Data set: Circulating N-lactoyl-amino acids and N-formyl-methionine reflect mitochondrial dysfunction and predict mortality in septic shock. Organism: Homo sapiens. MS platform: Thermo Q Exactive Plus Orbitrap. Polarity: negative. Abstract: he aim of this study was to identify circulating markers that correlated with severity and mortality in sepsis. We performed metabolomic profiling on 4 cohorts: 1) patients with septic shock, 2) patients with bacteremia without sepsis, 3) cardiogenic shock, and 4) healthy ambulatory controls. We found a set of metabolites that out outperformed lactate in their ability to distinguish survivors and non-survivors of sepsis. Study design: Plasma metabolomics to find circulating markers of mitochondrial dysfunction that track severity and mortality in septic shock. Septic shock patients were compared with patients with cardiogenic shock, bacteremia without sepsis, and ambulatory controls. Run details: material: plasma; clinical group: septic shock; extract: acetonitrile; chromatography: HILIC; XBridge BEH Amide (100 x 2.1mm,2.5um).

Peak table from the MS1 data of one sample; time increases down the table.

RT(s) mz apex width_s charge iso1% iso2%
224 88.004 5.6e5 13 - - -
224 99.046 5.3e5 6 - - -
224 252.063 4.5e5 4 - - -
224 302.645 4.5e5 7 2 29 -
224 158.082 4.3e5 7 - - -
224 143.035 3.6e5 6 - - -
224 294.113 3.3e5 6 - - -
224 144.067 3.1e5 8 - - -
224 85.030 2.5e5 17 - - -
224 201.035 2.5e5 25 - - -
224 263.116 2.3e5 7 - - -
224 162.839 2.3e5 13 - - -
224 106.981 2.3e5 8 - - -
224 160.842 2.2e5 36 - - -
224 299.187 2.2e5 10 - - -
224 231.992 2.0e5 5 - - -
224 196.048 2.0e5 7 - - -
224 333.119 1.9e5 7 - - -
224 240.984 1.9e5 5 - - -
224 188.093 1.7e5 5 - - -
224 128.040 1.4e5 5 - - -
224 123.049 1.4e5 13 - - -
224 172.062 1.3e5 6 - - -
224 626.264 1.2e5 7 - - -
224 167.066 1.2e5 40 - - -
224 208.062 1.1e5 8 - - -
224 628.281 1.1e5 7 - - -
224 517.222 1.1e5 6 - - -
224 297.244 8.9e4 12 - - -
224 335.171 8.5e4 11 - - -
224 157.062 7.2e4 8 - - -
225 251.129 7.6e5 11 1 17 -
225 234.081 7.2e5 7 - - -
225 180.034 6.5e5 6 - - -
225 221.111 6.2e5 5 - - -
225 105.053 5.2e5 5 - - -
225 548.124 5.2e5 6 1 34 -
225 74.025 4.4e5 19 - - -
225 77.016 4.2e5 19 - - -
225 145.014 4.0e5 5 - - -
